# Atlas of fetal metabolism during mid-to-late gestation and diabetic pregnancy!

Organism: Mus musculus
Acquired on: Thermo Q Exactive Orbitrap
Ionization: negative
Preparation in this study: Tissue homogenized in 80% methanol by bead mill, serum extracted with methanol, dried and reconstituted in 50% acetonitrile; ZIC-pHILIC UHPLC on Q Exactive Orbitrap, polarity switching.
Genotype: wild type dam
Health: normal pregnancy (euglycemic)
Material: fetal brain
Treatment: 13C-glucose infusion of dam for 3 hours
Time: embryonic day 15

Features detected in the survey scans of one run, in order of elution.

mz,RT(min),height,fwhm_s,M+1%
310.986,9.59,2.1e4,22,-
365.058,9.59,2.0e4,16,-
482.005,9.59,2.0e4,16,-
281.246,9.59,1.8e4,127,-
388.963,9.59,1.8e4,22,-
509.943,9.59,1.6e4,22,-
94.969,9.59,1.5e4,85,-
127.013,9.59,1.5e4,522,-
130.040,9.59,1.5e4,68,-
134.045,9.64,2.1e5,35,-
276.979,9.64,1.2e5,19,29
271.998,9.64,1.1e5,19,-
467.040,9.64,9.6e4,16,-
543.930,9.64,9.4e4,22,-
284.976,9.64,9.1e4,19,18
480.967,9.64,8.1e4,16,-
308.976,9.64,7.5e4,19,-
175.034,9.64,6.7e4,19,-
528.454,9.64,6.5e4,22,42
663.020,9.64,4.9e4,16,-
178.901,9.64,4.4e4,51,-
781.451,9.64,3.8e4,13,-
583.961,9.64,3.7e4,22,-
501.037,9.64,3.4e4,13,-
424.974,9.64,3.2e4,25,-
770.465,9.64,3.2e4,13,-
312.461,9.64,3.1e4,32,-
542.924,9.64,2.8e4,16,-
279.448,9.64,2.6e4,22,-
538.944,9.64,2.3e4,19,-
636.922,9.64,2.3e4,19,-
176.037,9.64,2.0e4,13,-
561.941,9.64,1.9e4,19,-
157.060,9.64,1.7e4,133,-
141.090,9.64,1.6e4,321,-
107.048,9.64,1.3e4,283,-
522.949,9.64,1.3e4,25,-
282.027,9.70,1.1e5,22,-
317.096,9.70,1.0e5,15,-
263.033,9.70,9.8e4,15,-
549.934,9.70,9.1e4,32,27
254.989,9.70,8.0e4,22,-
576.944,9.70,6.9e4,22,53
339.033,9.70,6.7e4,35,-
519.047,9.70,6.4e4,13,-
766.012,9.70,6.1e4,19,-
416.963,9.70,5.5e4,15,-
264.037,9.70,5.4e4,15,-
559.903,9.70,5.1e4,25,-
415.073,9.70,4.8e4,13,-
748.049,9.70,4.1e4,19,-
363.017,9.70,3.9e4,19,-
360.006,9.70,3.7e4,13,-
787.985,9.70,3.6e4,13,-
359.003,9.70,3.6e4,13,-
135.012,9.70,3.5e4,16,-
524.957,9.70,3.5e4,19,-
587.932,9.70,3.3e4,19,-
535.944,9.70,2.8e4,19,-
230.995,9.70,2.4e4,16,-
260.858,9.70,2.2e4,16,-
770.020,9.70,2.1e4,15,-
584.933,9.70,2.1e4,15,-
296.006,9.75,6.9e4,60,-
647.911,9.75,6.3e4,35,-
373.097,9.75,4.7e4,16,-
742.063,9.75,3.9e4,16,-
393.004,9.75,2.5e4,16,-
260.123,9.75,2.2e4,19,-
185.116,9.75,1.2e4,56,-
500.078,9.80,8.1e4,12,33
316.031,9.80,3.9e4,22,-
294.026,9.80,3.9e4,16,-
263.040,9.80,3.6e4,32,-
407.050,9.80,3.4e4,16,-
349.051,9.80,3.4e4,32,-
275.086,9.80,2.7e4,12,-
378.978,9.80,2.6e4,16,-
182.929,9.80,2.6e4,68,-
262.961,9.80,2.4e4,19,-
160.960,9.80,2.0e4,12,-
288.129,9.80,1.8e4,12,-
281.002,9.80,1.5e4,19,-
127.049,9.80,1.4e4,509,-
274.139,9.85,6.4e4,19,-
566.118,9.85,3.2e4,13,-
182.979,9.85,2.9e4,48,-
149.007,9.85,2.9e4,19,-
243.061,9.85,2.6e4,32,-
745.889,9.85,2.5e4,32,-
302.145,9.85,2.4e4,13,-
511.101,9.90,1.8e5,16,18
443.013,9.90,1.7e5,19,15
303.140,9.90,1.1e5,23,-
479.034,9.90,6.0e4,16,-
415.517,9.90,5.9e4,16,-
545.145,9.90,5.9e4,16,-
521.016,9.90,5.3e4,16,-
832.046,9.90,5.2e4,13,-
810.073,9.90,5.2e4,13,-
129.041,9.90,5.1e4,16,-
475.083,9.90,5.1e4,19,-
200.054,9.90,5.0e4,16,-
121.517,9.90,4.5e4,13,-
303.104,9.90,4.1e4,23,-
108.036,9.90,3.9e4,16,-
443.094,9.90,3.8e4,16,-
444.098,9.90,3.6e4,16,-
244.044,9.90,3.3e4,16,-
643.111,9.90,2.5e4,16,-
156.064,9.90,2.1e4,374,-
426.508,9.90,2.1e4,13,-
156.028,9.90,2.0e4,23,-
129.037,9.90,1.9e4,101,-
126.029,9.90,1.7e4,352,-
615.254,9.90,1.6e4,13,-
423.039,9.96,1.6e5,16,-
495.106,9.96,1.4e5,19,20
288.081,9.96,1.1e5,23,-
492.082,9.96,8.3e4,16,-
513.117,9.96,8.2e4,19,-
629.152,9.96,6.8e4,13,-
347.044,9.96,5.8e4,19,-
459.062,9.96,5.3e4,13,-
187.993,9.96,4.6e4,32,-
130.532,9.96,4.5e4,19,-
75.770,9.96,3.6e4,23,-
514.167,9.96,3.3e4,13,-
341.036,9.96,3.0e4,13,-
381.058,9.96,2.3e4,16,-
322.041,9.96,1.8e4,13,-
123.900,9.96,1.5e4,100,-
168.979,10.01,8.2e4,20,-
338.063,10.01,6.4e4,20,-
195.006,10.01,2.6e4,13,-
155.043,10.01,2.2e4,23,-
915.229,10.07,3.4e4,13,-
618.534,10.07,3.2e4,19,57
580.537,10.07,3.2e4,13,50
387.042,10.07,2.6e4,13,-
937.208,10.07,2.2e4,13,-
259.011,10.07,2.1e4,26,-
505.072,10.07,1.7e4,16,-
230.984,10.07,1.6e4,275,-
144.028,10.07,1.6e4,13,-
143.010,10.07,1.5e4,525,-
145.012,10.07,1.5e4,70,-
271.055,10.12,1.3e5,16,-
569.547,10.12,8.0e4,16,55
182.954,10.12,6.8e4,76,-
822.226,10.12,4.4e4,19,-
753.078,10.12,3.6e4,23,-
203.041,10.12,2.7e4,19,-
184.059,10.12,2.6e4,65,-
200.984,10.12,2.3e4,52,-
853.204,10.12,2.2e4,13,-
807.092,10.12,2.1e4,19,-
105.934,10.12,2.0e4,144,-
329.025,10.12,1.7e4,13,-
152.069,10.12,1.6e4,238,-
172.023,10.12,1.1e4,26,-
667.059,10.18,2.2e5,19,39
306.065,10.18,2.0e5,16,27
731.096,10.18,1.4e5,23,28
318.091,10.18,7.4e4,16,-
655.105,10.18,7.0e4,23,25
649.093,10.18,6.8e4,19,51
333.026,10.18,6.5e4,16,28
182.933,10.18,6.4e4,43,-
918.214,10.18,5.5e4,13,-
380.012,10.18,4.2e4,23,-
118.996,10.18,3.5e4,55,-
152.786,10.18,3.0e4,16,-
334.024,10.18,2.9e4,16,-
630.114,10.18,2.9e4,13,-
622.123,10.18,2.7e4,13,-
977.694,10.18,2.5e4,13,-
70.348,10.18,2.4e4,16,-
682.107,10.18,2.4e4,16,74
393.076,10.18,2.0e4,16,-
78.792,10.18,1.6e4,16,-
155.069,10.18,1.1e4,23,-
744.078,10.23,1.4e5,16,30
353.002,10.23,1.1e5,16,-
371.535,10.23,9.9e4,16,29
356.384,10.23,9.4e4,20,34
254.980,10.23,7.0e4,23,-
293.532,10.23,6.5e4,20,-
205.033,10.23,3.5e4,20,-
140.070,10.23,3.2e4,77,-
175.996,10.23,3.1e4,16,-
275.086,10.23,3.0e4,13,-
307.149,10.23,2.8e4,40,-
319.076,10.23,2.3e4,13,-
304.059,10.23,2.0e4,19,-
213.184,10.23,1.4e4,267,-
166.042,10.23,1.2e4,20,-
204.997,10.28,2.0e5,30,7
610.108,10.28,1.2e5,20,-
714.239,10.28,8.2e4,17,37
